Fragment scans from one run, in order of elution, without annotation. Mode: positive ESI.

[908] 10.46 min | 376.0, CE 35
308.0 100

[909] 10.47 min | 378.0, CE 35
310.0 100

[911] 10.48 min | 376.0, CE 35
308.0 100

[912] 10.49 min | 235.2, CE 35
86.1 100

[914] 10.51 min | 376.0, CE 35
308.0 100

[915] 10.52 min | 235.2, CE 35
86.1 100

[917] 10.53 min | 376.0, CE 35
308.0 100

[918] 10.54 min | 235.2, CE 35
86.1 100

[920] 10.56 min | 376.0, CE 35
308.0 100

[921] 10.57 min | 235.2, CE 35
86.1 100

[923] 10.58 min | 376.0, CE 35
308.0 100

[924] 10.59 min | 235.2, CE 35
86.1 100

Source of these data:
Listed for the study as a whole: Glycyrrhiza glabra, Glycyrrhiza pallidiflora, Glycyrrhiza uralensis
Mass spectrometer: LTQ-FT (Thermo Fisher Scientific)
This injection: organism: Glycyrrhiza pallidiflora; tissue: leaf; isolate: KDRI2022_SE34_GP0001
Title: Comparison of leaf metabolits among Glycyrrhiza species
